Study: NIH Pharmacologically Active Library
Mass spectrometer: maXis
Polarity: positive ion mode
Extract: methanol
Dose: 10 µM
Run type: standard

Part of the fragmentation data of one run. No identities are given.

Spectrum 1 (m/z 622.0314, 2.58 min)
622.0331:999 457.9765:547 540.0044:533 331.9504:506 450.3207:419 286.9402:358 290.0876:338 329.9507:317 558.0161:310 228.9054:304 114.0578:297 464.2677:297 274.9445:290 245.9323:283 345.1062:283 226.9823:270 351.9546:270 346.8277:263 357.8747:263 391.9683:263 413.9970:250 273.0042:243 394.9964:243 171.1124:236 551.2571:236 325.9714:216 289.9249:203 289.9520:203 354.9064:203 477.9924:203 539.9231:203 393.9568:196 259.0049:189 291.9108:189 477.0006:189 288.9294:175

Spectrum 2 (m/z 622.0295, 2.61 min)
207.9930:999 274.9450:999 394.7392:999 228.9023:977 337.1111:977 350.9429:934 393.9763:912 167.9972:803 540.0038:803 475.9823:760 265.0065:717 338.8308:695 316.9397:673 477.9877:673 504.6761:673 391.9602:651 456.9887:630 269.9346:586 579.0142:586 250.9264:564 455.9851:564 186.9675:543 414.2844:391 493.9402:282

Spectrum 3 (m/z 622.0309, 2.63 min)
622.0285:999 289.9490:377 246.9231:308 354.9481:271 593.7144:266 288.9907:255 413.9727:255 331.9352:244 333.9435:244 373.9675:229 355.9762:223 267.9440:218 291.9554:218 558.0056:207 308.9269:202 185.0189:197 290.9292:197 349.9672:197 476.0149:197 186.9678:186 205.1642:186 269.9481:186 349.3122:186 538.3940:186 273.8898:181 424.9956:181 163.9412:170 204.9590:170 490.7745:165 227.9792:159 540.0108:159 517.2649:154 559.0187:149 195.9089:144 326.8384:144 431.9912:128

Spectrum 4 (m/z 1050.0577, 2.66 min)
129.0528:999 863.1742:361 821.1750:290 114.0961:269 409.8889:262 629.7289:255 288.9025:234 400.8766:227 670.7263:205 602.8223:198 1005.9253:191 582.1655:184 158.9617:177 944.0057:177 613.8379:163 840.6004:163 654.7557:135 293.2079:106 833.3855:35

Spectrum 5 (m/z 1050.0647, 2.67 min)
129.0524:999 128.0312:308 741.0005:264 821.2197:258 325.0124:239 472.5161:239 191.0252:232 128.8274:214 339.0689:214 66.9669:207 756.9389:201 735.6250:189 960.8406:189 944.0107:170 130.0479:157 749.4275:126 1026.0228:119 881.0470:113 159.8309:31

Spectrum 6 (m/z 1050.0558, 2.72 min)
129.0504:999 793.7344:363 306.3676:356 133.9789:314 215.2164:259 810.7476:230 105.0293:210 706.2930:140 613.7240:133 756.1719:84 131.0759:77 568.6161:77 852.0003:35 1027.8473:35 1039.1084:35

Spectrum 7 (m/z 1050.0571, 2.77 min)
129.0523:999 586.3409:400 711.7729:369 686.9619:353 991.6600:323 175.0373:307 74.8890:300 411.8654:284 536.0866:254 637.1120:246 828.3250:246 735.8790:238 655.8405:230 832.4257:230 552.7532:223 690.7282:184 262.1340:169 742.7085:146 537.3915:138

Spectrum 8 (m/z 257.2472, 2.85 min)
117.9333:999 171.1151:599 116.9282:588 165.0719:577 126.9728:522 121.0860:422 224.9180:411 154.0936:400 218.9377:344 201.1330:278 66.0580:166

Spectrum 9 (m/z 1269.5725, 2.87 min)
610.7872:999 329.9980:580 481.8839:562 328.9764:535 541.7199:518 906.3113:518 639.8286:500 271.9597:473 602.8032:446 883.7386:446 51.0367:428 409.1601:428 584.3481:419 541.8029:401 597.7415:392 834.5873:384 989.8633:384 511.9086:375 455.8654:366 474.9212:366 487.8593:366 730.8727:366 1098.6122:366 500.8834:357 343.9724:348 667.7932:339 475.8629:330 555.0070:330 597.7950:312 397.7984:294 484.8620:294 942.9915:285 470.8701:277 228.2196:268 760.9915:268 1092.8458:268

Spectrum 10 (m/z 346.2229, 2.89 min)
102.0942:999 137.0302:337 123.1292:293 209.0681:287 240.2413:256 140.0663:250 312.1781:250 328.2429:250

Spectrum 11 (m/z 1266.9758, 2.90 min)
610.7921:999 328.9984:719 541.7307:583 487.8589:576 455.8822:559 511.8962:512 328.9839:480 332.9837:400 235.0592:360 329.9724:360 194.0827:352 842.1476:344 413.8352:336 668.7896:312 999.0073:312 230.8368:304 539.8912:304 431.8626:288 657.9119:288 611.7537:280 234.0594:272 328.9067:272 603.8293:272 611.7932:272 914.2491:264 271.9660:256 883.8622:256 1123.6436:256 470.8814:248 1020.7011:248 602.7705:240 902.7968:240 300.9677:232 719.8140:216 813.1642:216 355.8032:208

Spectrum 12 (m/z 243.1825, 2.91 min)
102.0916:999 123.1176:327 103.0919:127 133.0957:120 100.9935:118 95.0867:111 178.9881:111 128.1054:99 123.0849:96 193.9551:96 179.1399:94 197.0971:90 52.9612:89 232.8914:87 129.1168:78 138.9848:78 167.0750:78 93.0686:77 140.1464:77 133.1141:75 101.0235:71 110.0945:70 107.0831:63 96.0920:59 49.9955:52 133.1623:50 137.8955:49 184.1668:49 207.2331:38
